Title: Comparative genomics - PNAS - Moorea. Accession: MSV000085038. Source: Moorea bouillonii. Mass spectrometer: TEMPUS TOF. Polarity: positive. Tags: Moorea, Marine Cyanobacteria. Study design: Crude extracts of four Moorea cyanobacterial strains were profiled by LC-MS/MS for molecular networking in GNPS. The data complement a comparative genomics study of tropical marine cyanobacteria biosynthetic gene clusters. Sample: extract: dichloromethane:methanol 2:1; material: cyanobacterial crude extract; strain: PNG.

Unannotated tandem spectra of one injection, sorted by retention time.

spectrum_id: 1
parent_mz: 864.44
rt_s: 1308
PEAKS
452.0670:12.1|467.9507:7.8|514.3694:25.9|
574.5616:9.2|593.1113:21.7|594.1763:100.0|
595.0579:18.1|596.0916:17.1|612.1147:9.6|
693.2983:12.6|694.2307:10.0|702.5798:12.4|
708.1582:24.1|709.2896:53.2|710.1736:27.8|
711.3105:19.4|748.2445:13.3|845.2927:21.5

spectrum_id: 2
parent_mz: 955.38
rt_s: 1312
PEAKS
530.0681:2.4|589.4192:5.5|593.7384:7.4|
595.0275:27.8|595.6313:5.3|617.1558:3.2|
626.8892:100.0|628.0212:4.3|644.8877:67.7|
646.1985:8.8|665.7920:2.0|667.0383:13.5|
676.9863:48.0|677.9326:4.5|682.9255:2.6|
851.3466:2.1|870.0229:2.9|884.5983:3.2

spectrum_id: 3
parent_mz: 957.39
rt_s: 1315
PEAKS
555.5510:6.6|593.5149:7.7|595.4707:25.4|
596.3418:8.8|597.4635:6.4|626.9364:33.3|
627.9270:100.0|628.9879:37.1|645.0781:34.9|
646.0350:67.0|647.0403:16.6|648.7808:7.3|
667.2869:22.8|668.3153:12.8|677.0127:20.6|
678.1735:87.8|679.1033:12.8|804.3169:7.0

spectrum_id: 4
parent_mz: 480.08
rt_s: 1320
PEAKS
333.9777:4.3|384.2432:14.1|395.9428:2.4|
405.9276:2.9|420.1422:100.0|444.1214:13.4|
448.1479:15.9|456.7484:3.8

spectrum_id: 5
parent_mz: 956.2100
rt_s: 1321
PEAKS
593.2839:4.6|595.3091:29.4|596.3091:14.3|
607.5486:4.3|617.4006:3.6|626.9840:100.0|
627.9967:45.6|644.9666:59.6|646.0497:19.0|
647.3680:4.1|666.8445:8.8|667.7312:2.3|
677.0631:56.8|678.1139:18.3|734.1538:3.3|
871.1790:2.2

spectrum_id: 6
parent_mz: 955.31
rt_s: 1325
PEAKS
593.5898:3.7|594.2931:7.2|595.0247:9.6|
611.8031:2.2|617.1770:2.8|626.9360:100.0|
627.8518:4.3|641.7812:4.8|644.9973:44.6|
655.2905:2.6|665.8428:3.2|667.0081:14.4|
674.8889:2.1|676.0184:4.0|677.0742:49.4|
681.7211:4.1|749.6570:2.9|836.2681:3.0

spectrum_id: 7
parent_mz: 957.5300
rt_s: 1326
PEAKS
596.2651:12.2|618.9678:6.1|624.5704:4.8|
626.8999:41.3|627.9431:100.0|628.8948:67.4|
644.9404:18.5|646.0457:45.6|646.9941:11.1|
647.9465:6.8|666.6292:11.6|667.5154:6.5|
668.1636:5.8|669.2397:7.3|677.0891:22.7|
678.0298:50.9|679.1360:40.7|887.2961:5.3

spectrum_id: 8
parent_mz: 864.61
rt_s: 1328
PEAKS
427.2931:6.4|442.8093:7.7|507.4378:6.9|
555.1277:11.1|576.1531:10.7|593.9788:52.1|
595.2410:23.1|666.1306:6.8|708.8313:100.0|
710.0521:72.7|711.2639:30.7|728.7268:9.4|
730.1796:9.9|744.0062:20.4|749.0237:13.2|
775.9821:9.2|778.1733:8.4|796.0441:13.6

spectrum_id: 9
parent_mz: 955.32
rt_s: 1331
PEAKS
554.9413:2.5|594.8669:14.1|595.4724:3.2|
605.9093:2.3|626.9656:100.0|628.0681:3.8|
645.0287:36.1|646.0044:2.0|665.2390:2.5|
666.7246:10.2|667.4636:7.7|677.0369:48.9|
750.3134:2.2|818.3950:2.0

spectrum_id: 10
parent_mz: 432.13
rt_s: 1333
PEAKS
302.0009:3.6|372.2317:100.0|396.1546:8.3|
400.2079:37.7

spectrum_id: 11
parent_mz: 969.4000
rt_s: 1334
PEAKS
307.1587:8.5|521.6326:10.0|595.0393:9.9|
626.8301:13.0|634.2229:4.8|635.1895:13.6|
644.5513:13.6|650.0129:6.2|658.4348:23.0|
659.2314:36.7|667.3872:30.4|676.9590:13.8|
690.9805:100.0|697.5161:8.7|722.2534:6.2|
765.3147:4.7|799.3003:10.5|815.2202:5.1

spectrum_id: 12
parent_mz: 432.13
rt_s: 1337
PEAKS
336.2911:2.9|372.2087:100.0|396.1313:25.7|
400.1643:37.9

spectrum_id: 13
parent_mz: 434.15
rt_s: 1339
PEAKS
336.3235:2.4|373.3030:17.8|374.1967:100.0|
396.1550:15.6|397.1284:5.1|401.1906:4.7|
402.1345:30.7

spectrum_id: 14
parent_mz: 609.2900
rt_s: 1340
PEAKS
515.3846:4.7|531.2212:41.2|559.1525:16.8|
563.1215:4.7|577.1858:5.8|591.1255:100.0

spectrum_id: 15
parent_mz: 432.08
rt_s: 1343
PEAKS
336.2906:5.3|372.1751:100.0|396.1393:32.2|
400.1384:34.5

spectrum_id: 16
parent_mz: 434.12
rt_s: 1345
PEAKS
336.3186:2.5|372.2304:3.2|373.2414:20.1|
374.1638:100.0|396.1090:17.9|397.2085:8.7|
398.1779:2.2|401.0923:5.9|402.1497:29.6

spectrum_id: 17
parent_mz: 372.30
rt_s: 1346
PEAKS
285.2548:4.6|336.2991:100.0|337.2882:47.9

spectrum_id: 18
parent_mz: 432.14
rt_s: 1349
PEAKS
336.2358:7.2|372.1692:100.0|396.1147:32.3|
400.1466:35.0

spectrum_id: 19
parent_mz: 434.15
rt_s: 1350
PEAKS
336.2149:6.7|372.2315:6.0|373.1957:9.5|
374.1242:100.0|396.1918:15.2|397.2347:5.6|
398.2164:6.8|402.1129:36.6

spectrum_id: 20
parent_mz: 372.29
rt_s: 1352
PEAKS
283.1001:4.4|336.1749:100.0|337.2660:6.4|
343.8694:8.8|349.3718:9.9|354.9661:13.6

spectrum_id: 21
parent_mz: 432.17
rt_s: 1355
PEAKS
193.9099:7.9|302.1304:3.7|336.0284:12.9|
371.4540:3.2|372.1832:100.0|396.1527:22.0|
400.1120:40.9

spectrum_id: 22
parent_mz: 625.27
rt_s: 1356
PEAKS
365.1772:5.5|452.3476:4.8|476.1630:2.8|
477.1968:4.7|487.8822:3.2|493.6873:4.8|
503.2343:5.0|521.2067:20.7|523.1082:3.2|
538.1296:100.0|546.9932:2.7|551.3983:6.6|
565.2061:63.0|566.1443:3.8|579.1694:4.7|
581.1400:40.6|592.8555:3.1|606.9861:40.7

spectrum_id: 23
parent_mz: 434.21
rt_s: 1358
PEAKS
172.1038:4.3|298.8469:2.4|311.8655:3.3|
337.1561:2.8|362.4306:2.7|373.4070:9.8|
374.2356:59.4|392.2081:3.9|396.0754:6.5|
398.2128:100.0|399.2501:68.0|402.1454:26.7

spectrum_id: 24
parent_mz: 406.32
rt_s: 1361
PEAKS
370.2214:100.0|371.2541:45.0

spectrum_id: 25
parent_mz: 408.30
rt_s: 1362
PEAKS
195.0939:3.3|370.2448:45.4|371.2856:100.0|
372.2488:55.4|373.2046:27.5|390.9205:26.0

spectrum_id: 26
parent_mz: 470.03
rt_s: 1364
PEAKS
407.2946:2.1|408.1647:12.0|409.1910:75.0|
410.1534:100.0|434.2439:2.0|437.1838:25.8|
438.1841:26.4

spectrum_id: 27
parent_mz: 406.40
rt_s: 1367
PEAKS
293.9051:5.0|370.2198:100.0|371.2365:52.6|
378.1371:8.1|387.3788:5.0|388.2928:5.0

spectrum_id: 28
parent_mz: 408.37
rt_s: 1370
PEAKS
370.2017:100.0|371.2779:57.0|377.1752:16.2|
379.3428:15.6|390.9295:97.9|392.8622:6.2

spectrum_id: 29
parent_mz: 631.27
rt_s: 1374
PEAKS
522.2019:2.2|533.3279:4.7|537.2295:53.4|
550.1399:3.3|550.9360:26.2|555.0164:39.6|
568.8359:3.7|575.4417:3.7|576.9375:2.3|
580.8962:12.7|582.4426:3.4|587.1743:85.3|
590.7871:2.4|598.9854:4.6|613.0912:100.0|
614.2091:2.3|617.0643:3.5|627.3259:3.0

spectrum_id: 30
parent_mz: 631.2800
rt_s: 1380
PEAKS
494.9360:17.4|500.0310:4.3|536.9840:32.9|
543.2991:10.2|549.5925:4.8|551.4292:16.7|
554.8647:14.7|568.9655:6.9|586.5913:8.0|
587.3046:100.0|612.9739:71.3|619.5542:9.3
